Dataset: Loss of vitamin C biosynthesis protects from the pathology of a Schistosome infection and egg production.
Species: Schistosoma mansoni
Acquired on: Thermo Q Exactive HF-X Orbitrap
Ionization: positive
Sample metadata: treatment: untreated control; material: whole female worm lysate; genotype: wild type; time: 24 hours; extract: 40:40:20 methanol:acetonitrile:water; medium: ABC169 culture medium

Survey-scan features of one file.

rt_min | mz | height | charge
1.10 | 223.168 | 2.2e6 | -
1.10 | 332.205 | 2.2e6 | -
1.10 | 119.085 | 2.1e6 | -
1.10 | 153.090 | 2.0e6 | -
1.10 | 101.059 | 2.0e6 | -
1.10 | 611.183 | 1.8e6 | -
1.10 | 151.111 | 1.8e6 | -
1.10 | 83.085 | 1.7e6 | -
1.10 | 165.090 | 1.7e6 | -
1.10 | 239.163 | 1.6e6 | -
1.10 | 197.153 | 1.6e6 | -
1.10 | 369.168 | 1.6e6 | -
1.10 | 237.148 | 1.5e6 | -
1.10 | 111.044 | 1.5e6 | -
1.10 | 247.226 | 1.4e6 | -
1.10 | 297.241 | 1.4e6 | -
1.10 | 328.247 | 1.2e6 | -
1.10 | 153.127 | 1.1e6 | -
1.12 | 393.284 | 2.4e6 | -
1.12 | 177.127 | 2.3e6 | -
1.12 | 444.330 | 2.3e6 | -
1.12 | 213.148 | 2.2e6 | -
1.12 | 403.174 | 2.2e6 | -
1.12 | 253.179 | 2.2e6 | -
1.12 | 149.132 | 2.1e6 | -
1.12 | 385.163 | 2.0e6 | -
1.12 | 678.477 | 2.0e6 | -
1.12 | 251.163 | 2.0e6 | -
1.12 | 484.383 | 2.0e6 | -
1.12 | 191.179 | 1.9e6 | -
1.12 | 468.440 | 1.9e6 | -
1.12 | 634.450 | 1.8e6 | -
1.12 | 346.221 | 1.8e6 | -
1.12 | 258.169 | 1.8e6 | -
1.12 | 310.309 | 1.8e6 | -
1.12 | 384.771 | 1.7e6 | -
1.12 | 482.403 | 1.7e6 | -
1.12 | 546.399 | 1.7e6 | -
1.12 | 135.080 | 1.7e6 | -
1.12 | 133.101 | 1.7e6 | -
1.12 | 87.044 | 1.6e6 | -
1.12 | 183.137 | 1.5e6 | -
1.12 | 169.122 | 1.5e6 | -
1.12 | 129.090 | 1.5e6 | -
1.12 | 540.445 | 1.4e6 | -
1.12 | 295.225 | 1.4e6 | -
1.12 | 279.231 | 1.4e6 | -
1.12 | 882.597 | 1.3e6 | -
1.12 | 199.169 | 1.1e6 | -
1.12 | 149.096 | 1.1e6 | -
1.12 | 613.368 | 1.0e6 | -
1.12 | 107.559 | 9.7e5 | -
1.12 | 251.200 | 9.0e5 | -
1.14 | 488.356 | 2.6e6 | -
1.14 | 754.535 | 2.5e6 | -
1.14 | 463.249 | 2.5e6 | -
1.14 | 756.551 | 2.4e6 | -
1.14 | 79.051 | 2.3e6 | -
1.14 | 582.471 | 2.3e6 | -
1.14 | 288.179 | 2.2e6 | -
1.14 | 328.211 | 2.1e6 | -
1.14 | 794.567 | 2.1e6 | -
1.14 | 246.169 | 2.0e6 | -
1.14 | 792.587 | 2.0e6 | -
1.14 | 296.294 | 2.0e6 | -
1.14 | 828.549 | 1.8e6 | -
1.14 | 750.541 | 1.8e6 | -
1.14 | 197.117 | 1.8e6 | -
1.14 | 179.106 | 1.7e6 | -
1.14 | 390.247 | 1.7e6 | -
1.14 | 724.525 | 1.7e6 | -
1.14 | 662.429 | 1.7e6 | -
1.14 | 574.378 | 1.7e6 | -
1.14 | 145.122 | 1.6e6 | -
1.14 | 258.205 | 1.6e6 | -
1.14 | 708.487 | 1.6e6 | -
1.14 | 267.171 | 1.6e6 | -
1.14 | 792.553 | 1.6e6 | -
1.14 | 237.184 | 1.6e6 | -
1.14 | 267.158 | 1.5e6 | -
1.14 | 147.116 | 1.4e6 | -
1.14 | 404.219 | 1.4e6 | -
1.14 | 372.237 | 1.4e6 | -
1.14 | 688.519 | 1.4e6 | -
1.14 | 165.127 | 1.3e6 | -
1.14 | 469.326 | 1.3e6 | -
1.14 | 357.237 | 1.3e6 | -
1.14 | 570.455 | 1.3e6 | -
1.14 | 77.877 | 9.1e5 | -
1.14 | 125.059 | 8.9e5 | -
1.14 | 290.195 | 7.4e5 | -
1.16 | 261.109 | 2.4e6 | -
1.16 | 169.085 | 2.3e6 | -
1.16 | 320.206 | 2.3e6 | -
1.16 | 168.138 | 2.2e6 | -
1.16 | 86.950 | 2.1e6 | -
1.16 | 379.304 | 2.1e6 | -
1.16 | 826.593 | 1.9e6 | -
1.16 | 262.164 | 1.8e6 | -
1.16 | 79.052 | 1.6e6 | -
1.16 | 722.502 | 1.6e6 | -
1.16 | 193.122 | 1.5e6 | -
1.16 | 227.127 | 1.4e6 | -
1.16 | 311.221 | 1.3e6 | -
1.16 | 358.185 | 1.2e6 | -
1.16 | 300.471 | 1.1e6 | -
1.16 | 880.584 | 1.1e6 | -
1.16 | 854.568 | 1.1e6 | -
1.16 | 131.070 | 1.1e6 | -
1.16 | 271.153 | 1.0e6 | -
1.16 | 886.629 | 9.4e5 | -
1.16 | 823.602 | 9.3e5 | -
1.16 | 171.101 | 8.7e5 | -
1.17 | 103.075 | 2.4e6 | -
1.17 | 181.122 | 2.4e6 | -
1.17 | 167.106 | 2.3e6 | -
1.17 | 747.570 | 2.2e6 | -
1.17 | 420.200 | 1.7e6 | -
1.17 | 120.044 | 1.1e6 | -
1.17 | 219.137 | 1.1e6 | -
1.19 | 769.556 | 2.5e6 | -
1.19 | 772.583 | 2.3e6 | -
1.19 | 766.572 | 2.3e6 | -
1.19 | 773.621 | 2.1e6 | -
1.19 | 141.090 | 2.1e6 | -
1.19 | 766.532 | 1.8e6 | -
1.19 | 183.101 | 1.7e6 | -
1.19 | 113.096 | 1.7e6 | -
1.19 | 344.206 | 1.6e6 | -
1.19 | 730.535 | 1.4e6 | -
1.19 | 200.127 | 1.2e6 | -
1.19 | 115.039 | 1.2e6 | -
1.19 | 262.179 | 1.2e6 | -
1.19 | 231.133 | 1.1e6 | -
1.19 | 225.184 | 1.1e6 | -
1.19 | 253.143 | 1.0e6 | -
1.19 | 821.527 | 9.7e5 | -
1.19 | 207.137 | 9.5e5 | -
1.19 | 209.116 | 8.7e5 | -
1.19 | 225.148 | 8.3e5 | -
1.19 | 77.866 | 8.0e5 | -
1.21 | 772.619 | 2.4e6 | -
1.21 | 316.110 | 2.0e6 | -
1.21 | 774.598 | 1.9e6 | -
1.21 | 720.551 | 1.8e6 | 1
1.21 | 267.195 | 1.5e6 | -
1.21 | 228.195 | 1.5e6 | -
1.21 | 820.583 | 1.5e6 | -
1.21 | 316.174 | 1.5e6 | -
1.21 | 419.169 | 1.2e6 | -
1.23 | 770.604 | 2.3e6 | 1
1.23 | 646.398 | 2.3e6 | -
1.23 | 166.091 | 2.2e6 | -
1.23 | 822.596 | 1.8e6 | -
1.23 | 168.090 | 1.7e6 | -
1.23 | 796.617 | 1.5e6 | -
1.23 | 778.537 | 9.1e5 | -
1.23 | 180.101 | 8.6e5 | -
1.25 | 627.532 | 2.5e6 | 1
1.25 | 274.164 | 2.4e6 | -
1.25 | 146.117 | 2.4e6 | -
1.25 | 170.153 | 2.2e6 | -
1.25 | 167.083 | 2.1e6 | -
1.25 | 184.133 | 1.9e6 | -
1.25 | 210.112 | 1.9e6 | -
1.25 | 864.644 | 1.8e6 | -
1.25 | 166.127 | 1.7e6 | -
1.25 | 127.075 | 1.7e6 | -
1.25 | 352.211 | 1.6e6 | -
1.25 | 198.185 | 1.5e6 | -
1.25 | 652.409 | 1.5e6 | -
1.25 | 89.059 | 1.0e6 | -
1.25 | 130.086 | 8.8e5 | -
1.27 | 272.185 | 2.5e6 | -
1.27 | 558.347 | 2.5e6 | -
1.27 | 608.383 | 2.5e6 | -
1.27 | 225.370 | 2.3e6 | -
1.27 | 116.106 | 2.1e6 | -
1.27 | 186.148 | 2.0e6 | -
1.27 | 139.075 | 2.0e6 | -
1.27 | 198.148 | 2.0e6 | -
1.27 | 840.638 | 1.8e6 | -
1.27 | 304.283 | 1.8e6 | -
1.27 | 138.091 | 1.7e6 | -
1.27 | 200.164 | 1.7e6 | -
1.27 | 769.591 | 1.6e6 | -
1.27 | 204.122 | 1.6e6 | -
1.27 | 179.081 | 1.5e6 | -
1.27 | 165.078 | 1.4e6 | -
1.27 | 814.629 | 1.2e6 | -
1.27 | 332.315 | 1.0e6 | -
1.27 | 257.056 | 9.7e5 | -
1.27 | 228.122 | 9.5e5 | -
1.27 | 286.273 | 9.5e5 | -
1.27 | 217.133 | 7.7e5 | -
1.29 | 202.143 | 2.6e6 | -
1.29 | 203.138 | 2.5e6 | -
1.29 | 721.584 | 2.3e6 | -
1.29 | 108.080 | 2.2e6 | -
1.29 | 156.101 | 1.8e6 | -
1.29 | 781.620 | 1.8e6 | -
1.29 | 120.080 | 1.6e6 | -
1.29 | 453.208 | 1.4e6 | -
1.29 | 497.234 | 1.4e6 | -
1.29 | 182.057 | 1.4e6 | -
1.29 | 237.122 | 1.3e6 | -
1.29 | 124.999 | 1.2e6 | -
1.29 | 393.209 | 8.5e5 | -
1.31 | 94.065 | 2.4e6 | -
1.31 | 576.400 | 2.2e6 | -
1.31 | 838.556 | 2.1e6 | -
1.31 | 580.431 | 1.9e6 | -
1.31 | 547.356 | 1.8e6 | -
1.31 | 439.290 | 1.6e6 | -
1.31 | 361.272 | 1.6e6 | -
1.31 | 836.542 | 1.5e6 | -
1.31 | 240.231 | 1.5e6 | -
1.31 | 468.307 | 1.5e6 | -
1.31 | 124.086 | 1.3e6 | -
1.31 | 245.185 | 1.3e6 | -
1.31 | 538.386 | 1.2e6 | -
1.31 | 812.541 | 1.2e6 | -
1.31 | 112.075 | 1.2e6 | -
1.31 | 151.096 | 1.1e6 | -
1.31 | 106.065 | 1.1e6 | -
1.31 | 188.127 | 1.1e6 | -
1.31 | 452.312 | 9.8e5 | -
1.32 | 114.091 | 2.5e6 | -
1.32 | 229.154 | 2.4e6 | -
1.32 | 247.166 | 2.0e6 | -
1.32 | 206.138 | 1.7e6 | -
1.32 | 233.149 | 1.3e6 | -
1.32 | 313.273 | 1.3e6 | -
1.32 | 93.057 | 1.0e6 | -
1.32 | 367.319 | 9.9e5 | -
1.32 | 215.138 | 6.8e5 | -
1.34 | 562.325 | 1.0e6 | -
1.34 | 145.133 | 6.0e5 | -
1.34 | 85.028 | 4.1e5 | -
1.36 | 84.044 | 1.5e6 | -
1.36 | 86.060 | 8.3e5 | -
1.36 | 110.060 | 6.0e5 | -
1.38 | 128.070 | 1.5e6 | -
1.38 | 136.061 | 1.4e6 | -
1.38 | 126.054 | 1.4e6 | -
1.38 | 131.117 | 1.4e6 | -
1.38 | 243.206 | 1.3e6 | -
1.38 | 109.076 | 8.8e5 | -
1.38 | 241.154 | 8.4e5 | -
1.38 | 409.160 | 7.5e5 | -
1.38 | 125.070 | 7.0e5 | -
1.38 | 199.107 | 6.3e5 | -
1.38 | 181.096 | 6.2e5 | -
1.38 | 146.081 | 5.8e5 | -
1.38 | 175.111 | 5.2e5 | -
1.38 | 169.096 | 4.1e5 | -
1.38 | 95.049 | 3.3e5 | -
1.38 | 127.086 | 3.0e5 | -
1.40 | 118.122 | 2.2e6 | -
1.40 | 462.145 | 4.9e5 | -
1.40 | 147.112 | 4.5e5 | -
1.40 | 441.411 | 3.7e5 | -
1.40 | 831.569 | 3.7e5 | -
1.40 | 821.526 | 2.7e5 | -
1.42 | 268.103 | 6.1e5 | -
1.42 | 274.083 | 6.0e5 | -
1.42 | 426.138 | 3.6e5 | -
1.42 | 284.206 | 3.6e5 | -
1.42 | 856.580 | 3.5e5 | -
1.42 | 555.443 | 2.4e5 | -
1.44 | 166.047 | 6.9e5 | -
1.44 | 804.549 | 6.8e5 | 1
1.44 | 122.096 | 5.9e5 | -
1.44 | 159.080 | 5.4e5 | -
1.44 | 376.232 | 3.8e5 | -
1.44 | 288.179 | 3.0e5 | -
1.44 | 192.101 | 2.8e5 | -
1.44 | 795.606 | 2.7e5 | -
1.44 | 180.065 | 2.5e5 | -
1.46 | 813.617 | 4.8e5 | -
1.46 | 129.090 | 3.4e5 | -
1.46 | 113.107 | 2.6e5 | -
1.46 | 136.021 | 2.5e5 | -
1.46 | 166.075 | 1.9e5 | -
1.46 | 795.569 | 1.8e5 | -
1.48 | 102.055 | 6.2e5 | -
1.48 | 849.556 | 2.7e5 | -
1.48 | 132.080 | 2.5e5 | -
1.48 | 159.112 | 2.0e5 | -
1.48 | 237.111 | 1.9e5 | -
1.49 | 112.086 | 4.9e5 | -
1.49 | 111.055 | 3.9e5 | -
1.49 | 471.305 | 3.6e5 | -
1.49 | 89.059 | 2.8e5 | -
1.49 | 216.159 | 2.4e5 | -
1.49 | 190.049 | 1.7e5 | -
1.51 | 220.117 | 1.4e6 | -
1.51 | 95.060 | 1.2e6 | -
1.51 | 305.123 | 1.1e6 | -
1.51 | 242.099 | 3.7e5 | -
1.51 | 84.063 | 2.0e5 | -
1.51 | 582.471 | 1.8e5 | -
1.51 | 854.567 | 1.7e5 | -
1.51 | 168.122 | 1.7e5 | -
1.51 | 81.045 | 1.6e5 | -
1.53 | 181.025 | 2.3e6 | -
1.53 | 353.115 | 8.1e5 | -
1.53 | 820.522 | 4.1e5 | -
1.53 | 115.086 | 3.7e5 | -
1.53 | 401.340 | 2.3e5 | -
1.53 | 113.070 | 1.4e5 | -
1.55 | 198.052 | 1.3e6 | -
1.55 | 445.232 | 1.1e6 | 1
1.55 | 198.087 | 6.4e5 | -
1.55 | 222.052 | 5.6e5 | -
1.55 | 695.355 | 4.7e5 | -
1.55 | 225.374 | 4.1e5 | -
1.55 | 444.221 | 2.3e5 | -
1.57 | 317.323 | 2.4e5 | -
1.57 | 680.477 | 2.2e5 | -
1.57 | 142.086 | 1.8e5 | -
1.57 | 108.044 | 1.6e5 | -
1.57 | 600.391 | 1.6e5 | -
1.59 | 166.081 | 4.4e5 | -
1.59 | 111.091 | 2.4e5 | -
1.59 | 196.096 | 2.2e5 | -
1.61 | 445.119 | 4.8e5 | -
1.61 | 429.087 | 2.6e5 | -
1.61 | 136.039 | 2.0e5 | -
1.63 | 115.039 | 1.9e5 | -
1.65 | 369.181 | 1.3e5 | -
1.67 | 181.122 | 2.6e5 | -
1.67 | 227.138 | 1.6e5 | -
1.68 | 162.076 | 4.5e5 | -
1.68 | 769.555 | 2.8e5 | -
1.68 | 354.119 | 2.3e5 | -
1.68 | 76.039 | 2.2e5 | -
1.68 | 722.507 | 1.8e5 | -
1.68 | 610.183 | 1.8e5 | -
1.68 | 320.205 | 1.1e5 | -
1.70 | 166.082 | 5.3e5 | -
1.70 | 194.117 | 3.0e5 | -
1.70 | 445.245 | 1.8e5 | -
1.70 | 750.539 | 1.6e5 | -
1.70 | 221.083 | 1.3e5 | -
1.72 | 183.091 | 4.9e5 | -
1.72 | 277.104 | 2.1e5 | -
1.72 | 581.239 | 1.9e5 | -
1.72 | 180.065 | 1.9e5 | -
1.72 | 211.107 | 1.7e5 | -
1.72 | 185.117 | 1.5e5 | -
1.74 | 128.953 | 1.9e5 | -
1.74 | 124.039 | 1.7e5 | -
1.74 | 192.138 | 1.6e5 | -
1.74 | 217.104 | 1.6e5 | -
1.74 | 239.079 | 1.4e5 | -
1.74 | 425.147 | 1.4e5 | -
1.74 | 229.118 | 1.4e5 | -
1.74 | 331.129 | 1.3e5 | -
1.74 | 182.029 | 1.2e5 | -
1.76 | 114.066 | 3.6e5 | -
1.76 | 204.994 | 2.6e5 | -
1.76 | 402.179 | 1.9e5 | -
1.76 | 136.021 | 1.6e5 | -
1.76 | 75.044 | 1.3e5 | -
1.78 | 172.152 | 1.9e5 | -
1.78 | 206.991 | 1.8e5 | -
1.80 | 176.139 | 1.1e6 | -
1.80 | 118.074 | 3.5e5 | -
1.80 | 215.102 | 2.1e5 | -
1.82 | 123.080 | 7.6e5 | -
1.82 | 199.180 | 2.0e5 | -
1.82 | 97.039 | 1.7e5 | -
1.84 | 848.554 | 3.8e5 | -
1.84 | 213.159 | 1.8e5 | -
1.85 | 130.159 | 1.1e6 | -
1.85 | 804.549 | 1.1e6 | -
1.85 | 130.049 | 4.6e5 | -
1.85 | 228.195 | 2.2e5 | -
1.85 | 124.087 | 2.0e5 | -
1.85 | 300.216 | 1.9e5 | -
1.87 | 234.076 | 1.5e6 | -
1.87 | 250.050 | 1.2e6 | -
1.87 | 257.146 | 9.3e5 | -
1.87 | 289.292 | 6.0e5 | -
1.87 | 122.096 | 6.0e5 | -
1.87 | 828.550 | 4.0e5 | -
1.87 | 821.526 | 3.7e5 | -
1.87 | 754.535 | 3.5e5 | -
1.87 | 246.144 | 1.8e5 | -
1.89 | 118.094 | 9.8e5 | -
1.89 | 118.078 | 9.3e5 | -
1.89 | 225.374 | 6.6e5 | -
1.89 | 108.080 | 5.0e5 | -
1.89 | 179.125 | 4.0e5 | -
1.89 | 74.060 | 3.8e5 | -
1.89 | 380.330 | 3.3e5 | -
1.89 | 74.097 | 3.2e5 | -
1.89 | 283.174 | 3.0e5 | -
1.89 | 205.118 | 2.4e5 | -
